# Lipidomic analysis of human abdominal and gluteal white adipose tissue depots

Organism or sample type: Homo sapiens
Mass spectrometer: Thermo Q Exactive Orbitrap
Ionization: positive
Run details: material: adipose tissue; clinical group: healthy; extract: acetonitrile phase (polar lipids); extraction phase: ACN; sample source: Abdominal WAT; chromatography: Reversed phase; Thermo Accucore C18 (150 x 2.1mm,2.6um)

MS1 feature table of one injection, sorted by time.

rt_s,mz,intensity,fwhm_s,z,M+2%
1310,414.184,4.9e4,27,-,-
1310,820.780,4.6e4,32,-,-
1312,577.520,8.0e4,27,-,-
1312,371.102,6.5e4,401,-,-
1312,356.389,5.9e4,43,-,-
1315,402.359,5.5e4,51,-,-
1318,312.254,5.6e4,239,-,-
1320,855.830,6.8e4,533,-,-
1320,372.137,5.1e4,98,-,-
1320,290.867,4.9e4,21,-,-
1320,575.127,4.9e4,21,-,-
1320,341.094,4.5e4,21,-,-
1320,344.300,4.5e4,32,-,-
1323,420.969,5.3e4,64,-,-
1323,550.219,5.2e4,61,-,-
1326,701.256,6.1e4,88,-,-
1326,465.363,4.9e4,85,-,-
1326,905.762,4.7e4,64,-,-
1328,906.776,5.6e4,117,-,-
1328,274.882,4.5e4,40,-,-
1331,538.801,6.0e4,24,-,-
1334,845.702,1.0e5,13,-,-
1334,432.919,5.3e4,88,-,-
1334,964.786,5.3e4,35,-,-
1336,890.819,1.9e5,16,1,-
1336,895.775,1.2e5,19,-,-
1339,846.487,5.1e4,37,-,-
1339,637.470,4.7e4,27,-,-
1342,417.302,5.0e4,43,-,-
1342,391.342,4.7e4,27,-,-
1342,627.239,4.2e4,11,-,-
1342,311.127,4.0e4,56,-,-
1344,838.788,1.6e5,43,1,-
1344,402.359,5.6e4,37,-,-
1344,571.430,5.5e4,21,-,-
1344,409.273,4.6e4,29,-,-
1344,325.201,4.6e4,27,-,-
1347,869.759,1.4e5,37,1,-
1347,843.743,1.3e5,43,1,-
1347,333.335,5.6e4,32,-,-
